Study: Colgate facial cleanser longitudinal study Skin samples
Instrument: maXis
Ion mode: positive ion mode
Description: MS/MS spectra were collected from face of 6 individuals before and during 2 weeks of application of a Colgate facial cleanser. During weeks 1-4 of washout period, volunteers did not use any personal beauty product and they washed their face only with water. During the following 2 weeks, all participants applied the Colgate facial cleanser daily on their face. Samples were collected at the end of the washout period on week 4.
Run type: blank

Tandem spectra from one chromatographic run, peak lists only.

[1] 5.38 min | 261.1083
peak 90.0572 / 93
peak 165.1275 / 95
peak 173.1373 / 62
peak 221.0726 / 103
peak 261.1080 / 999

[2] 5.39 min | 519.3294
peak 104.1090 / 141
peak 117.0554 / 51
peak 125.0561 / 64
peak 139.1151 / 58
peak 148.1232 / 58
peak 166.1112 / 69
peak 178.1693 / 53
peak 184.0737 / 596
peak 185.0762 / 66
peak 189.0965 / 66
peak 225.1425 / 50
peak 235.1273 / 50
peak 236.1119 / 60
peak 240.1404 / 50
peak 241.0970 / 65
peak 248.1302 / 52
peak 259.1687 / 51
peak 261.1358 / 60
peak 263.1261 / 53
peak 271.1900 / 65
peak 287.1193 / 60
peak 309.1695 / 51
peak 319.1807 / 64
peak 377.2259 / 65
peak 385.2341 / 50
peak 403.2502 / 98
peak 404.2634 / 55
peak 421.1499 / 53
peak 433.2608 / 76
peak 435.2674 / 55
peak 499.3186 / 67
peak 501.3085 / 55
peak 516.2804 / 55
peak 517.2628 / 162
peak 517.3096 / 574
peak 519.3260 / 999

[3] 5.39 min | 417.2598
peak 104.1080 / 249
peak 107.0906 / 141
peak 109.1033 / 138
peak 127.0736 / 173
peak 130.0550 / 208
peak 160.0823 / 199
peak 163.1056 / 240
peak 163.1348 / 149
peak 175.0630 / 164
peak 184.0663 / 167
peak 195.0985 / 182
peak 205.1586 / 208
peak 205.1960 / 152
peak 207.0972 / 141
peak 221.0016 / 202
peak 226.1259 / 176
peak 230.1594 / 144
peak 232.1327 / 135
peak 239.1538 / 167
peak 257.1307 / 211
peak 264.1401 / 161
peak 275.1704 / 240
peak 312.1534 / 185
peak 317.2083 / 167
peak 321.2414 / 190
peak 331.1810 / 144
peak 340.2572 / 190
peak 360.2140 / 249
peak 370.2446 / 234
peak 383.2961 / 249
peak 399.2430 / 360
peak 400.2160 / 141
peak 400.2621 / 149
peak 415.2441 / 340
peak 415.3181 / 144
peak 417.2622 / 999

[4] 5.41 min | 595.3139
peak 99.0437 / 164
peak 101.0583 / 200
peak 135.1147 / 162
peak 147.1166 / 149
peak 159.0728 / 140
peak 173.0940 / 164
peak 197.0813 / 140
peak 208.0644 / 142
peak 221.1125 / 200
peak 222.0726 / 162
peak 224.0754 / 142
peak 227.0682 / 170
peak 229.1196 / 155
peak 229.1442 / 159
peak 235.1252 / 183
peak 278.1719 / 176
peak 279.1237 / 142
peak 281.1534 / 142
peak 283.1508 / 325
peak 295.1378 / 183
peak 295.1546 / 166
peak 308.1905 / 179
peak 327.0215 / 145
peak 336.1840 / 145
peak 337.1052 / 470
peak 337.2794 / 193
peak 349.2084 / 247
peak 353.1979 / 155
peak 385.2018 / 174
peak 386.1974 / 147
peak 401.2069 / 162
peak 407.1987 / 179
peak 419.2422 / 189
peak 592.3537 / 285
peak 593.3354 / 440
peak 595.3079 / 999

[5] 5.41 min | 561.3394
peak 107.0880 / 107
peak 135.0795 / 124
peak 143.1142 / 126
peak 169.0824 / 122
peak 177.1285 / 173
peak 179.1047 / 106
peak 183.0992 / 135
peak 187.0683 / 126
peak 189.0903 / 109
peak 193.1227 / 160
peak 219.1323 / 118
peak 221.1174 / 147
peak 227.1343 / 160
peak 249.1372 / 178
peak 257.1115 / 116
peak 259.2153 / 149
peak 263.0847 / 135
peak 269.1530 / 124
peak 299.2588 / 140
peak 307.1998 / 156
peak 309.1714 / 233
peak 337.1086 / 140
peak 355.2231 / 116
peak 356.6850 / 124
peak 387.2323 / 151
peak 393.1810 / 124
peak 415.2321 / 116
peak 421.2563 / 226
peak 431.2904 / 138
peak 445.2484 / 140
peak 528.3998 / 175
peak 540.3231 / 106
peak 542.0308 / 151
peak 543.3218 / 109
peak 559.3273 / 291
peak 561.3348 / 999

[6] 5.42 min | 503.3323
peak 107.0809 / 170
peak 164.1022 / 173
peak 189.0877 / 222
peak 189.1637 / 183
peak 190.0926 / 209
peak 191.1061 / 241
peak 191.1438 / 133
peak 198.1179 / 194
peak 200.1449 / 191
peak 209.0509 / 173
peak 216.9883 / 133
peak 225.1123 / 160
peak 273.0732 / 228
peak 275.1588 / 173
peak 278.1797 / 157
peak 287.1659 / 162
peak 295.2122 / 139
peak 334.0954 / 186
peak 337.1038 / 241
peak 359.1951 / 170
peak 361.1973 / 162
peak 362.2000 / 173
peak 373.2101 / 136
peak 376.1949 / 144
peak 399.1567 / 180
peak 415.2416 / 136
peak 417.2858 / 139
peak 423.3253 / 144
peak 427.2462 / 180
peak 443.2069 / 162
peak 449.2916 / 139
peak 483.3134 / 136
peak 485.3301 / 293
peak 486.3288 / 136
peak 501.3107 / 730
peak 503.3268 / 999

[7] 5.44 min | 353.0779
peak 131.0842 / 100
peak 141.1377 / 108
peak 150.0658 / 123
peak 153.0937 / 175
peak 162.1265 / 102
peak 164.1102 / 41
peak 169.1177 / 73
peak 171.1212 / 63
peak 185.1313 / 106
peak 189.1247 / 119
peak 192.1443 / 115
peak 195.1320 / 87
peak 197.1165 / 76
peak 203.1754 / 71
peak 221.1556 / 112
peak 229.9877 / 78
peak 239.0438 / 106
peak 255.9998 / 128
peak 267.1654 / 48
peak 273.2264 / 37
peak 282.0143 / 87
peak 299.2486 / 95
peak 316.1979 / 73
peak 317.2280 / 149
peak 318.2144 / 82
peak 321.1981 / 113
peak 333.1992 / 58
peak 333.2287 / 71
peak 336.2448 / 145
peak 337.2374 / 56
peak 351.2079 / 272
peak 353.0793 / 999

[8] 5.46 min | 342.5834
peak 87.0468 / 32
peak 91.0507 / 31
peak 105.0329 / 999
peak 111.0455 / 40
peak 127.0786 / 41
peak 149.0598 / 677
peak 151.0679 / 53
peak 163.0749 / 157
peak 163.1545 / 57
peak 165.1306 / 34
peak 177.0027 / 43
peak 189.1254 / 54
peak 192.0625 / 36
peak 196.0146 / 37
peak 200.1695 / 34
peak 201.1604 / 37
peak 209.1173 / 34
peak 220.9808 / 64
peak 238.0046 / 48
peak 239.0032 / 94
peak 258.0310 / 41
peak 259.0357 / 33
peak 263.2033 / 34
peak 265.0128 / 103
peak 282.0309 / 49
peak 283.0257 / 454
peak 284.0262 / 125
peak 285.0359 / 83
peak 287.0110 / 44
peak 287.0299 / 33
peak 305.1786 / 32
peak 305.2544 / 42
peak 307.1321 / 33
peak 309.2349 / 43
peak 315.0092 / 39
peak 315.2220 / 34

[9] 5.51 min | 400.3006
peak 95.0469 / 101
peak 97.0625 / 70
peak 97.1005 / 72
peak 109.0992 / 113
peak 117.0633 / 70
peak 119.0867 / 68
peak 125.0930 / 92
peak 144.0625 / 175
peak 146.0784 / 55
peak 147.1156 / 75
peak 148.1189 / 64
peak 149.0668 / 88
peak 155.1026 / 69
peak 159.1213 / 69
peak 175.1070 / 63
peak 181.0898 / 95
peak 192.0957 / 93
peak 195.1168 / 67
peak 217.1935 / 70
peak 235.0211 / 69
peak 237.1177 / 82
peak 241.1801 / 78
peak 245.1363 / 62
peak 246.0718 / 85
peak 296.2475 / 55
peak 312.2989 / 64
peak 318.2786 / 122
peak 323.1872 / 58
peak 324.2846 / 75
peak 341.2338 / 55
peak 363.2544 / 68
peak 371.0824 / 98
peak 382.3061 / 172
peak 384.2599 / 75
peak 398.2343 / 79
peak 400.3030 / 999

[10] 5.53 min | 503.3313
peak 95.0873 / 95
peak 119.0887 / 92
peak 123.0820 / 98
peak 127.1140 / 134
peak 151.0714 / 95
peak 165.1250 / 93
peak 173.1313 / 96
peak 179.0674 / 156
peak 190.1085 / 107
peak 221.1063 / 93
peak 221.1901 / 103
peak 226.1115 / 117
peak 233.0814 / 240
peak 237.0789 / 136
peak 247.1844 / 103
peak 249.1932 / 93
peak 271.2059 / 111
peak 291.1652 / 89
peak 297.2275 / 131
peak 303.2166 / 122
peak 319.1884 / 101
peak 339.2345 / 104
peak 341.2507 / 98
peak 359.2642 / 96
peak 403.2048 / 134
peak 407.2452 / 87
peak 443.2355 / 92
peak 443.2645 / 111
peak 445.2578 / 87
peak 459.2584 / 117
peak 488.3336 / 182
peak 489.3200 / 130
peak 501.2728 / 273
peak 501.3314 / 390
peak 501.3772 / 152
peak 503.3323 / 999

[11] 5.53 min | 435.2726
peak 85.0647 / 103
peak 135.1172 / 185
peak 136.1164 / 134
peak 145.0997 / 110
peak 169.0954 / 127
peak 171.1337 / 115
peak 177.1637 / 113
peak 189.1122 / 108
peak 203.0643 / 108
peak 218.1200 / 120
peak 219.1378 / 129
peak 223.1347 / 149
peak 225.1701 / 105
peak 232.1254 / 98
peak 237.1308 / 115
peak 241.1389 / 141
peak 249.1485 / 153
peak 253.1380 / 96
peak 253.1667 / 125
peak 259.1716 / 172
peak 263.1541 / 194
peak 279.1903 / 105
peak 281.2113 / 165
peak 291.2001 / 194
peak 301.2151 / 127
peak 305.1635 / 127
peak 311.1467 / 103
peak 323.1529 / 129
peak 329.2012 / 137
peak 338.1715 / 113
peak 415.2339 / 117
peak 416.2629 / 132
peak 418.2506 / 113
peak 433.2553 / 500
peak 433.3012 / 201
peak 435.2751 / 999

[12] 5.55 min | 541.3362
peak 97.0310 / 390
peak 99.0783 / 400
peak 107.0867 / 385
peak 110.1040 / 419
peak 125.0938 / 352
peak 127.0783 / 366
peak 143.1049 / 361
peak 155.1155 / 333
peak 156.1092 / 328
peak 163.0184 / 338
peak 183.0985 / 333
peak 217.1204 / 738
peak 227.1339 / 657
peak 227.1571 / 357
peak 277.2128 / 376
peak 279.1924 / 414
peak 293.2082 / 457
peak 311.2275 / 328
peak 329.2039 / 409
peak 342.2253 / 328
peak 353.2279 / 999
peak 366.2245 / 328
peak 369.2303 / 966
peak 371.2290 / 342
peak 385.2328 / 509
peak 395.1931 / 428
peak 396.2737 / 333
peak 399.2364 / 828
peak 400.2533 / 414
peak 487.3396 / 500
peak 523.3094 / 490
peak 524.3309 / 452
peak 538.3063 / 400
peak 538.3504 / 333
peak 539.3013 / 400
peak 541.3329 / 871

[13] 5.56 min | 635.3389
peak 120.0426 / 111
peak 123.0469 / 133
peak 125.0969 / 135
peak 167.1051 / 142
peak 176.1527 / 113
peak 185.0845 / 108
peak 185.1317 / 133
peak 187.1466 / 119
peak 204.1132 / 124
peak 217.1150 / 126
peak 234.1546 / 113
peak 249.1069 / 111
peak 249.1449 / 142
peak 255.0358 / 121
peak 269.1939 / 117
peak 284.1340 / 113
peak 287.1815 / 130
peak 291.1233 / 185
peak 293.1802 / 201
peak 308.2895 / 135
peak 319.1917 / 135
peak 319.2278 / 446
peak 321.1759 / 126
peak 324.2589 / 130
peak 333.2065 / 126
peak 337.1074 / 999
peak 337.2328 / 223
peak 338.1021 / 137
peak 339.1118 / 122
peak 365.2008 / 126
peak 378.1586 / 128
peak 387.1967 / 111
peak 393.2543 / 130
peak 619.4064 / 119
peak 632.3679 / 153
peak 633.3687 / 825

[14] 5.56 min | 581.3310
peak 107.0907 / 107
peak 125.0914 / 95
peak 127.1096 / 104
peak 141.1657 / 96
peak 150.1083 / 165
peak 155.1069 / 135
peak 169.0451 / 93
peak 196.1062 / 93
peak 201.1619 / 91
peak 227.1590 / 102
peak 235.1743 / 156
peak 244.1675 / 101
peak 265.1021 / 96
peak 267.1564 / 211
peak 277.1747 / 106
peak 280.1227 / 98
peak 289.2527 / 91
peak 337.1043 / 175
peak 341.2085 / 101
peak 375.2466 / 109
peak 407.2259 / 106
peak 407.2996 / 98
peak 409.2245 / 140
peak 427.3223 / 101
peak 439.2708 / 147
peak 444.3153 / 91
peak 451.3020 / 104
peak 517.3612 / 107
peak 547.3719 / 181
peak 554.3372 / 117
peak 563.3648 / 131
peak 578.3438 / 129
peak 578.3752 / 118
peak 579.3309 / 624
peak 579.4085 / 95
peak 581.3362 / 999

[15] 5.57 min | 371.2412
peak 84.0506 / 103
peak 93.0729 / 30
peak 97.1027 / 114
peak 127.1068 / 63
peak 153.0905 / 133
peak 155.0721 / 60
peak 167.0674 / 66
peak 189.1100 / 278
peak 203.1388 / 63
peak 233.1094 / 63
peak 268.2522 / 81
peak 293.2267 / 50
peak 305.2442 / 48
peak 307.3047 / 73
peak 311.2186 / 77
peak 313.1711 / 52
peak 313.2377 / 42
peak 315.1532 / 45
peak 331.1965 / 42
peak 335.3009 / 102
peak 340.1929 / 40
peak 353.2366 / 36
peak 355.1783 / 66
peak 361.6836 / 58
peak 369.2286 / 52
peak 371.2422 / 999

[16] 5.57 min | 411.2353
peak 99.0458 / 44
peak 122.0989 / 90
peak 127.0761 / 88
peak 137.0936 / 48
peak 139.1096 / 41
peak 161.0966 / 54
peak 181.1182 / 79
peak 184.0740 / 74
peak 185.0760 / 65
peak 193.0866 / 54
peak 207.0959 / 44
peak 207.1471 / 82
peak 211.0899 / 76
peak 215.1413 / 56
peak 236.1707 / 41
peak 241.0881 / 50
peak 241.9895 / 33
peak 257.0481 / 50
peak 263.0864 / 65
peak 263.2069 / 58
peak 269.1645 / 38
peak 283.1329 / 38
peak 288.0580 / 53
peak 307.1914 / 45
peak 309.2605 / 34
peak 310.1937 / 56
peak 311.2218 / 89
peak 329.2545 / 75
peak 357.2267 / 37
peak 366.4172 / 45
peak 386.9949 / 34
peak 393.2632 / 126
peak 395.2829 / 46
peak 409.2122 / 41
peak 409.2549 / 84
peak 411.2334 / 999

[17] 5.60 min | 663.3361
peak 167.1040 / 36
peak 169.1314 / 23
peak 171.1115 / 39
peak 179.1102 / 24
peak 185.0953 / 23
peak 208.1373 / 23
peak 211.1577 / 22
peak 227.1272 / 52
peak 231.1417 / 22
peak 245.1390 / 22
peak 249.1080 / 68
peak 251.1399 / 21
peak 259.1629 / 28
peak 313.1557 / 21
peak 322.1482 / 27
peak 337.2664 / 27
peak 351.2164 / 44
peak 365.2279 / 22
peak 405.2655 / 22
peak 417.2540 / 23
peak 419.2577 / 29
peak 423.2058 / 23
peak 437.2266 / 86
peak 438.2059 / 31
peak 439.2372 / 22
peak 441.3351 / 25
peak 475.2333 / 87
peak 475.4137 / 22
peak 476.2273 / 29
peak 481.3123 / 23
peak 609.4339 / 22
peak 627.3851 / 21
peak 647.3851 / 26
peak 660.4109 / 23
peak 661.3829 / 85
peak 663.3370 / 999

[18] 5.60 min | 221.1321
peak 203.1721 / 59
peak 216.0272 / 129
peak 221.1305 / 999

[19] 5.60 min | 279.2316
peak 93.0682 / 476
peak 95.0847 / 307
peak 97.1095 / 124
peak 107.0885 / 249
peak 108.0888 / 227
peak 119.0820 / 138
peak 122.1070 / 136
peak 135.1196 / 128
peak 141.0874 / 140
peak 142.0955 / 105
peak 149.1348 / 103
peak 155.1069 / 97
peak 159.1215 / 99
peak 161.0570 / 148
peak 161.1274 / 74
peak 163.1127 / 113
peak 165.0734 / 95
peak 169.1283 / 136
peak 171.0059 / 167
peak 171.1059 / 95
peak 177.1297 / 159
peak 179.1764 / 103
peak 184.0021 / 119
peak 203.1791 / 82
peak 204.1801 / 80
peak 209.1572 / 122
peak 211.1714 / 181
peak 225.0941 / 140
peak 233.2330 / 115
peak 243.1918 / 268
peak 244.2185 / 111
peak 245.1329 / 93
peak 262.1833 / 119
peak 263.2386 / 138
peak 277.2161 / 999
peak 279.2276 / 525

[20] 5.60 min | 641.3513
peak 109.1035 / 275
peak 133.0984 / 121
peak 147.1203 / 131
peak 161.0609 / 133
peak 163.1079 / 348
peak 171.0723 / 159
peak 171.1073 / 248
peak 178.1263 / 138
peak 181.1220 / 229
peak 189.1115 / 130
peak 195.1334 / 119
peak 213.1032 / 136
peak 227.1278 / 999
peak 228.1407 / 182
peak 241.1463 / 114
peak 251.1624 / 135
peak 253.1254 / 115
peak 277.1814 / 112
peak 295.1841 / 122
peak 305.1725 / 115
peak 363.2213 / 147
peak 397.2239 / 371
peak 398.2338 / 311
peak 415.2343 / 527
peak 416.2458 / 292
peak 426.2522 / 124
peak 435.2473 / 131
peak 449.3062 / 170
peak 453.2477 / 700
peak 454.2527 / 268
peak 605.3372 / 126
peak 606.3361 / 122
peak 623.3452 / 721
peak 624.3388 / 270
peak 639.3762 / 215
peak 641.3609 / 434

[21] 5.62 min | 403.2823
peak 81.0711 / 38
peak 139.0732 / 39
peak 143.1079 / 51
peak 166.1322 / 41
peak 167.1111 / 52
peak 183.1031 / 55
peak 197.1158 / 46
peak 209.1183 / 38
peak 210.2018 / 82
peak 213.1139 / 59
peak 227.0929 / 33
peak 227.1228 / 13
peak 232.1236 / 41
peak 237.1845 / 85
peak 258.1807 / 28
peak 261.2295 / 32
peak 263.1829 / 25
peak 263.2332 / 33
peak 277.1625 / 37
peak 282.2810 / 45
peak 285.1828 / 36
peak 303.1670 / 45
peak 308.2074 / 66
peak 344.2265 / 29
peak 345.2399 / 49
peak 364.2570 / 10
peak 367.1463 / 38
peak 368.2694 / 56
peak 369.2823 / 40
peak 385.2681 / 166
peak 385.3085 / 49
peak 386.2781 / 53
peak 401.2204 / 25
peak 401.2563 / 95
peak 401.2998 / 48
peak 403.2833 / 999

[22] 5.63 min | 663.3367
peak 99.0789 / 344
peak 101.0589 / 333
peak 125.0986 / 473
peak 149.1032 / 413
peak 157.0821 / 392
peak 164.0757 / 682
peak 167.1495 / 403
peak 171.1124 / 548
peak 183.1000 / 601
peak 191.1351 / 387
peak 192.1402 / 370
peak 209.1530 / 623
peak 213.1409 / 537
peak 225.1039 / 424
peak 229.1621 / 338
peak 273.1001 / 328
peak 281.1790 / 403
peak 291.1558 / 408
peak 319.2241 / 370
peak 323.2353 / 333
peak 329.2406 / 397
peak 339.1721 / 403
peak 349.1931 / 338
peak 350.2596 / 505
peak 363.1887 / 328
peak 407.2352 / 580
peak 437.2537 / 349
peak 447.3109 / 328
peak 460.3073 / 344
peak 559.3368 / 333
peak 643.4122 / 634
peak 643.4551 / 489
peak 660.3952 / 553
peak 661.3630 / 999
peak 661.4396 / 515
peak 663.3371 / 988

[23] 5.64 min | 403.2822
peak 96.0525 / 36
peak 107.0871 / 33
peak 111.0471 / 41
peak 137.0973 / 28
peak 159.0851 / 31
peak 162.0949 / 24
peak 163.0710 / 24
peak 163.1058 / 24
peak 175.1125 / 27
peak 187.1139 / 24
peak 194.0872 / 39
peak 197.1460 / 33
peak 203.1048 / 38
peak 207.1060 / 31
peak 227.1655 / 35
peak 227.1807 / 30
peak 229.1987 / 28
peak 233.1470 / 31
peak 241.1510 / 65
peak 244.1505 / 28
peak 249.1034 / 40
peak 253.0961 / 25
peak 264.0948 / 31
peak 278.1772 / 27
peak 278.2184 / 25
peak 284.0726 / 28
peak 360.2464 / 32
peak 365.1812 / 24
peak 365.2771 / 24
peak 383.2536 / 35
peak 385.2662 / 64
peak 386.2626 / 27
peak 396.7600 / 25
peak 401.2594 / 81
peak 401.2859 / 62
peak 403.2788 / 999

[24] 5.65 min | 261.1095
peak 149.0563 / 79
peak 159.1132 / 101
peak 162.1350 / 114
peak 187.1459 / 83
peak 221.1481 / 86
peak 243.1639 / 68
peak 261.1091 / 999

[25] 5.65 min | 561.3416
peak 93.0650 / 65
peak 107.0804 / 67
peak 109.0663 / 84
peak 135.0798 / 64
peak 164.1694 / 61
peak 173.0997 / 100
peak 176.1216 / 65
peak 177.0830 / 60
peak 195.1021 / 68
peak 211.1535 / 71
peak 223.1255 / 81
peak 227.1567 / 73
peak 233.1093 / 62
peak 248.1008 / 65
peak 249.1431 / 65
peak 267.1545 / 59
peak 319.2252 / 65
peak 328.2591 / 66
peak 337.0995 / 132
peak 338.2470 / 77
peak 349.1998 / 80
peak 369.2136 / 93
peak 370.2523 / 65
peak 371.1780 / 69
peak 377.1840 / 82
peak 377.2270 / 59
peak 385.2708 / 63
peak 387.2559 / 65
peak 388.2229 / 67
peak 401.2163 / 90
peak 403.2443 / 81
peak 499.2756 / 65
peak 558.3115 / 105
peak 559.3219 / 271
peak 559.3613 / 181
peak 561.3387 / 999

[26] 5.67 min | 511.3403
peak 81.0697 / 66
peak 124.1194 / 57
peak 129.0875 / 79
peak 139.0774 / 45
peak 143.1064 / 89
peak 163.1098 / 54
peak 167.1081 / 58
peak 171.1500 / 76
peak 173.1374 / 60
peak 191.1492 / 57
peak 199.1413 / 46
peak 213.1142 / 69
peak 217.1247 / 52
peak 218.1485 / 48
peak 219.1384 / 52
peak 221.1556 / 48
peak 242.0845 / 51
peak 267.1551 / 54
peak 282.1855 / 63
peak 290.1764 / 55
peak 291.1910 / 54
peak 293.2098 / 59
peak 341.2178 / 53
peak 387.1256 / 49
peak 395.2132 / 46
peak 409.2801 / 47
peak 412.1689 / 58
peak 439.2360 / 50
peak 457.2485 / 56
peak 490.3141 / 49
peak 493.3181 / 74
peak 495.2816 / 88
peak 497.3156 / 47
peak 509.3334 / 59
peak 509.4552 / 50
peak 511.3418 / 999

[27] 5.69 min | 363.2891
peak 93.0731 / 359
peak 111.1143 / 331
peak 127.0740 / 415
peak 133.0971 / 690
peak 151.1216 / 286
peak 159.1170 / 797
peak 161.1307 / 354
peak 163.1041 / 320
peak 169.1213 / 573
peak 172.1242 / 286
peak 173.1318 / 427
peak 175.1537 / 550
peak 176.1362 / 309
peak 189.1643 / 337
peak 190.1317 / 404
peak 192.1908 / 370
peak 196.1725 / 326
peak 201.1644 / 314
peak 206.1535 / 309
peak 209.1180 / 449
peak 210.1196 / 303
peak 211.1016 / 331
peak 217.1954 / 696
peak 227.1411 / 342
peak 233.1912 / 342
peak 245.1841 / 303
peak 261.2167 / 342
peak 279.2355 / 303
peak 299.2001 / 292
peak 306.2099 / 314
peak 326.2613 / 326
peak 327.2702 / 819
peak 328.2795 / 410
peak 346.2755 / 853
peak 349.1177 / 354
peak 361.2332 / 999

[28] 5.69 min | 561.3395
peak 123.1155 / 133
peak 133.1004 / 107
peak 151.1121 / 115
peak 153.0912 / 109
peak 167.0407 / 105
peak 167.1065 / 185
peak 181.1254 / 110
peak 185.1280 / 107
peak 209.1598 / 112
peak 211.0737 / 110
peak 221.1580 / 102
peak 249.1057 / 99
peak 265.1405 / 126
peak 266.1441 / 135
peak 269.2146 / 120
peak 273.1832 / 130
peak 273.2616 / 112
peak 299.2050 / 117
peak 317.1688 / 99
peak 319.1814 / 183
peak 333.2029 / 276
peak 335.2166 / 136
peak 349.1973 / 154
peak 357.2001 / 144
peak 369.2009 / 105
peak 371.1122 / 109
peak 371.2094 / 101
peak 385.2253 / 110
peak 408.2579 / 115
peak 461.2501 / 104
peak 503.2979 / 162
peak 505.3365 / 99
peak 558.3109 / 105
peak 558.3522 / 221
peak 559.3250 / 362
peak 561.3332 / 999

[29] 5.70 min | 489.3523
peak 97.0922 / 81
peak 111.0786 / 81
peak 125.0986 / 73
peak 136.0907 / 64
peak 141.0932 / 62
peak 143.1001 / 63
peak 147.1165 / 60
peak 149.1296 / 70
peak 155.0815 / 63
peak 195.1364 / 134
peak 201.1154 / 73
peak 221.0446 / 53
peak 231.1022 / 54
peak 231.1360 / 76
peak 239.1164 / 52
peak 245.1355 / 65
peak 246.1582 / 77
peak 248.1454 / 63
peak 263.1570 / 79
peak 275.1131 / 66
peak 277.1344 / 59
peak 288.1694 / 68
peak 291.2084 / 61
peak 301.1304 / 71
peak 319.1849 / 61
peak 343.1888 / 59
peak 372.3157 / 82
peak 403.2169 / 62
peak 431.2762 / 55
peak 449.1385 / 55
peak 453.3125 / 56
peak 455.3590 / 62
peak 471.3373 / 87
peak 473.3423 / 92
peak 487.3327 / 408
peak 489.3565 / 999

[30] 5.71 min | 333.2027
peak 121.0626 / 58
peak 133.1029 / 71
peak 148.1101 / 46
peak 149.0631 / 145
peak 165.0896 / 195
peak 182.1184 / 68
peak 203.0366 / 21
peak 203.1335 / 34
peak 204.0551 / 55
peak 271.2376 / 37
peak 297.2205 / 41
peak 297.2419 / 31
peak 314.1723 / 33
peak 315.1908 / 26
peak 317.2141 / 56
peak 331.1471 / 37
peak 331.2070 / 180
peak 333.2010 / 999

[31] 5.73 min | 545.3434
peak 89.0597 / 162
peak 108.0922 / 191
peak 111.0850 / 153
peak 175.0960 / 129
peak 183.1029 / 131
peak 191.1394 / 174
peak 193.1180 / 338
peak 199.1481 / 137
peak 221.1189 / 122
peak 224.1240 / 137
peak 241.1555 / 122
peak 284.1683 / 129
peak 291.1606 / 126
peak 297.1779 / 126
peak 320.2422 / 147
peak 327.1941 / 170
peak 334.2155 / 176
peak 337.1059 / 199
peak 339.1933 / 133
peak 343.2035 / 153
peak 354.2690 / 126
peak 364.2572 / 153
peak 369.1949 / 153
peak 373.2417 / 137
peak 387.2440 / 153
peak 431.2744 / 155
peak 448.2658 / 139
peak 463.2770 / 122
peak 467.3427 / 137
peak 473.3331 / 135
peak 511.3955 / 124
peak 525.3452 / 129
peak 527.2315 / 166
peak 543.3101 / 207
peak 543.3652 / 189
peak 545.3489 / 999

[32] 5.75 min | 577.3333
peak 102.0658 / 191
peak 121.0961 / 160
peak 145.1095 / 187
peak 167.1059 / 211
peak 178.1325 / 196
peak 215.1114 / 160
peak 217.1489 / 147
peak 227.1610 / 162
peak 235.1607 / 140
peak 260.1723 / 156
peak 262.9594 / 169
peak 271.1735 / 145
peak 271.2174 / 174
peak 275.1288 / 142
peak 275.2008 / 196
peak 276.1214 / 142
peak 277.1747 / 156
peak 293.1819 / 294
peak 311.2115 / 160
peak 316.1725 / 149
peak 339.2110 / 151
peak 339.7152 / 147
peak 342.2114 / 151
peak 350.1944 / 185
peak 361.1942 / 194
peak 361.2287 / 185
peak 400.1686 / 145
peak 403.2057 / 194
peak 417.2650 / 154
peak 461.2571 / 156
peak 541.3555 / 140
peak 542.3478 / 162
peak 574.3387 / 145
peak 575.3212 / 440
peak 575.3632 / 416
peak 577.3409 / 999

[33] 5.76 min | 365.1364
peak 85.0997 / 140
peak 93.0676 / 118
peak 141.0563 / 113
peak 159.0828 / 179
peak 169.0955 / 166
peak 171.1227 / 99
peak 173.1225 / 157
peak 181.0725 / 118
peak 181.1189 / 166
peak 183.1030 / 157
peak 184.0698 / 118
peak 192.1359 / 53
peak 195.1198 / 116
peak 207.1404 / 123
peak 211.1341 / 99
peak 212.7903 / 55
peak 223.1377 / 138
peak 226.0585 / 104
peak 227.0494 / 133
peak 245.0658 / 82
peak 249.1472 / 140
peak 257.2242 / 82
peak 302.2122 / 80
peak 302.2584 / 63
peak 303.2377 / 145
peak 319.2252 / 99
peak 321.2138 / 89
peak 327.2629 / 82
peak 331.1782 / 116
peak 345.2729 / 273
peak 347.2224 / 111
peak 349.1882 / 101
peak 363.1731 / 203
peak 363.2040 / 164
peak 363.2484 / 229
peak 365.1316 / 999

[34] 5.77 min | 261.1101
peak 101.0955 / 92
peak 109.0627 / 139
peak 119.0833 / 96
peak 153.1273 / 49
peak 165.1248 / 92
peak 168.0767 / 100
peak 203.0698 / 79
peak 215.1808 / 51
peak 226.0724 / 105
peak 261.1115 / 999

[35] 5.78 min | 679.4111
peak 124.0467 / 17
peak 151.0761 / 25
peak 159.1346 / 21
peak 167.1075 / 40
peak 177.1144 / 30
peak 214.1101 / 17
peak 266.1294 / 28
peak 279.1349 / 22
peak 291.1915 / 19
peak 305.1691 / 18
peak 313.2454 / 18
peak 319.2320 / 27
peak 337.0974 / 42
peak 351.1241 / 30
peak 353.2407 / 18
peak 366.1477 / 26
peak 377.2294 / 27
peak 385.2229 / 27
peak 389.3423 / 19
peak 397.2070 / 20
peak 405.2640 / 22
peak 449.1915 / 18
peak 449.2607 / 27
peak 477.3006 / 53
peak 491.3119 / 155
peak 492.3139 / 40
peak 596.3516 / 20
peak 659.4701 / 19
peak 661.3580 / 19
peak 661.4248 / 22
peak 663.4083 / 21
peak 676.4153 / 36
peak 677.3549 / 122
peak 677.4235 / 33
peak 677.4761 / 30
peak 679.4165 / 999

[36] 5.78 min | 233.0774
peak 104.1444 / 35
peak 197.0180 / 153
peak 233.0791 / 999

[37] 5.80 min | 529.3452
peak 97.0311 / 144
peak 99.0431 / 108
peak 125.0581 / 109
peak 125.0941 / 97
peak 141.0858 / 95
peak 143.1074 / 135
peak 147.1179 / 113
peak 175.1502 / 113
peak 189.1057 / 197
peak 213.1107 / 111
peak 219.1426 / 78
peak 249.1503 / 90
peak 261.0633 / 92
peak 262.1803 / 82
peak 274.1497 / 78
peak 277.2220 / 103
peak 283.1538 / 84
peak 283.2100 / 101
peak 291.2310 / 101
peak 309.2732 / 106
peak 337.2052 / 208
peak 343.2455 / 128
peak 361.3061 / 87
peak 385.2519 / 103
peak 395.1952 / 79
peak 403.2550 / 163
peak 427.2300 / 84
peak 469.3499 / 116
peak 471.3078 / 111
peak 495.3344 / 97
peak 499.2908 / 98
peak 509.3213 / 189
peak 512.3390 / 101
peak 523.2819 / 111
peak 527.2956 / 219
peak 529.3450 / 999

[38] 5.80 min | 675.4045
peak 91.0592 / 252
peak 145.0973 / 225
peak 167.1383 / 245
peak 191.1028 / 413
peak 207.1392 / 528
peak 209.1492 / 375
peak 233.1535 / 266
peak 234.1334 / 273
peak 235.1502 / 222
peak 251.1218 / 262
peak 257.1443 / 290
peak 258.2033 / 252
peak 273.1810 / 235
peak 275.1985 / 266
peak 276.1693 / 426
peak 307.1632 / 225
peak 319.1925 / 239
peak 333.2036 / 433
peak 365.1384 / 399
peak 376.2033 / 225
peak 401.2134 / 225
peak 409.2777 / 331
peak 423.3228 / 252
peak 427.3132 / 293
peak 434.2480 / 235
peak 435.2686 / 290
peak 451.2910 / 222
peak 451.3278 / 385
peak 455.3116 / 300
peak 469.2878 / 225
peak 486.3313 / 239
peak 491.2991 / 252
peak 546.2595 / 300
peak 657.4335 / 702
peak 672.4604 / 276
peak 673.4392 / 999

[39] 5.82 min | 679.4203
peak 97.1033 / 479
peak 119.0845 / 347
peak 163.1132 / 505
peak 171.1039 / 363
peak 185.0122 / 363
peak 197.0508 / 347
peak 199.1306 / 342
peak 201.0919 / 573
peak 204.1416 / 352
peak 215.1810 / 400
peak 227.1357 / 358
peak 253.1083 / 384
peak 265.1986 / 368
peak 276.1645 / 368
peak 277.2071 / 599
peak 291.1075 / 384
peak 319.1411 / 400
peak 336.2188 / 410
peak 337.1133 / 337
peak 363.2420 / 379
peak 365.1315 / 421
peak 397.2119 / 416
peak 400.2786 / 342
peak 437.2682 / 379
peak 450.2126 / 400
peak 491.2780 / 347
peak 519.3259 / 363
peak 597.9586 / 337
peak 603.3555 / 379
peak 624.4597 / 379
peak 625.4014 / 494
peak 645.4473 / 542
peak 659.4077 / 516
peak 663.4379 / 347
peak 677.4016 / 999
peak 677.4660 / 757

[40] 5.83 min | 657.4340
peak 95.0904 / 357
peak 125.0944 / 720
peak 161.0976 / 374
peak 163.1130 / 469
peak 171.1091 / 519
peak 179.1036 / 396
peak 183.0957 / 619
peak 191.1031 / 815
peak 204.1376 / 363
peak 206.0814 / 413
peak 208.1364 / 357
peak 223.1460 / 368
peak 225.1153 / 413
peak 227.1208 / 424
peak 234.1674 / 363
peak 255.1403 / 675
peak 257.1243 / 351
peak 265.1540 / 475
peak 273.1908 / 486
peak 331.2332 / 391
peak 345.1853 / 486
peak 349.1970 / 731
peak 353.2000 / 380
peak 359.1779 / 486
peak 410.3371 / 368
peak 435.2359 / 385
peak 467.3225 / 419
peak 469.3319 / 475
peak 472.2461 / 374
peak 613.3634 / 446
peak 637.3227 / 357
peak 639.4260 / 435
peak 641.3842 / 391
peak 655.3528 / 999
peak 655.4119 / 692
peak 657.4356 / 982
